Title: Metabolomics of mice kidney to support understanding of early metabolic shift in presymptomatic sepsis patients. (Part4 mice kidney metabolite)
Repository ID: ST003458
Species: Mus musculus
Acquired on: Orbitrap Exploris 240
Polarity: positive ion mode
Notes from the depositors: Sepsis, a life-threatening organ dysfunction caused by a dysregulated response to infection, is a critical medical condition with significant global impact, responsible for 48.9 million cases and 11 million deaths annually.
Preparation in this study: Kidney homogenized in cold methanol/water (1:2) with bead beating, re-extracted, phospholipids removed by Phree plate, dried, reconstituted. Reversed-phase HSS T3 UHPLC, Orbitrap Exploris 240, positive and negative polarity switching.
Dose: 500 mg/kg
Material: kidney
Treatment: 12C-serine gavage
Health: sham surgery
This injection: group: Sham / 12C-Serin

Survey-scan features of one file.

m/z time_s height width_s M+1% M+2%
708.485 547 3.3e5 12 - -
200.201 547 1.1e6 5 - -
363.320 548 6.4e5 3 - -
163.112 548 3.3e5 9 - -
745.565 548 2.5e5 5 - -
421.323 549 8.2e5 3 - -
748.878 549 4.8e5 5 - -
710.634 549 3.0e5 5 - -
423.242 549 5.6e5 4 - -
467.205 549 3.3e5 3 - -
309.204 549 2.0e5 3 - -
443.205 550 2.0e6 3 18 -
336.311 550 1.9e6 3 - -
421.223 550 1.0e6 3 - -
416.268 550 8.6e5 3 - -
459.179 550 7.7e5 3 - -
319.284 550 7.6e5 4 - -
748.824 550 6.0e5 5 - -
792.144 550 3.0e5 5 - -
784.091 550 2.6e5 4 - -
419.316 550 2.0e5 6 - -
709.135 551 1.4e6 11 - -
247.227 551 6.8e5 9 - -
750.559 551 5.1e5 10 - -
709.634 551 3.9e5 14 - -
255.232 551 3.7e5 17 - -
837.624 551 3.6e5 9 - -
792.311 551 3.0e5 5 - -
711.334 551 2.9e5 6 - -
834.746 551 2.7e5 7 - -
709.485 551 1.3e6 11 - -
675.558 551 1.0e6 10 38 -
945.443 551 9.2e5 8 - -
887.665 551 6.7e5 10 - -
750.612 551 4.7e5 12 - -
353.266 551 3.9e5 24 - -
708.384 551 3.6e5 6 - -
742.773 551 3.5e5 5 - -
749.084 551 3.2e5 6 - -
710.585 551 3.1e5 11 - -
711.232 551 3.0e5 3 - -
528.411 551 2.6e5 4 - -
748.556 551 2.2e5 7 - -
787.760 552 1.2e6 14 - -
747.878 552 8.0e5 11 - -
789.315 552 7.7e5 6 59 -
711.982 552 7.1e5 8 - -
712.132 552 3.7e5 7 - -
326.378 552 3.7e5 3 - -
946.379 552 3.4e5 7 - -
792.032 552 3.4e5 7 - -
87.077 552 2.3e5 24 - -
698.265 552 2.0e5 7 - -
709.385 553 1.7e6 14 - -
746.352 553 1.2e6 16 - -
291.253 553 1.1e6 7 17 -
749.507 553 9.3e5 9 53 -
945.243 553 7.0e5 7 - -
710.284 553 6.0e5 12 - -
749.401 553 5.8e5 10 - -
335.279 553 5.6e5 7 - -
308.280 553 5.6e5 6 - -
709.035 553 5.0e5 6 - -
352.306 553 5.0e5 8 - -
784.034 553 4.2e5 5 - -
791.256 553 4.0e5 6 - -
749.035 553 3.4e5 7 - -
396.332 553 3.4e5 7 - -
889.537 553 3.3e5 5 - -
750.662 553 3.2e5 12 - -
440.358 553 3.1e5 6 - -
744.195 553 2.1e5 5 - -
709.235 553 1.9e6 10 - -
746.774 553 1.8e6 10 - -
788.205 553 1.6e6 12 - -
273.185 553 1.4e6 5 - -
749.454 553 1.1e6 7 - -
710.334 553 1.0e6 9 - -
746.827 553 9.3e5 12 - -
676.602 553 6.2e5 5 - -
791.088 553 5.9e5 11 - -
711.831 553 4.8e5 10 - -
946.444 553 3.6e5 10 - -
274.274 553 2.3e5 24 - -
382.837 553 2.3e5 23 - -
886.479 554 1.6e6 5 28 -
834.570 554 1.2e6 7 71 -
789.092 554 9.0e5 10 - -
886.167 554 8.9e5 3 - -
675.700 554 7.3e5 11 - -
711.383 554 6.8e5 6 - -
708.335 554 5.5e5 11 - -
747.036 554 4.9e5 5 - -
837.330 554 4.7e5 7 - -
708.432 554 3.2e5 9 - -
887.728 554 3.1e5 16 - -
674.842 554 2.9e5 4 - -
834.451 555 1.9e6 10 42 -
709.185 555 1.9e6 12 - -
788.317 555 1.4e6 7 - -
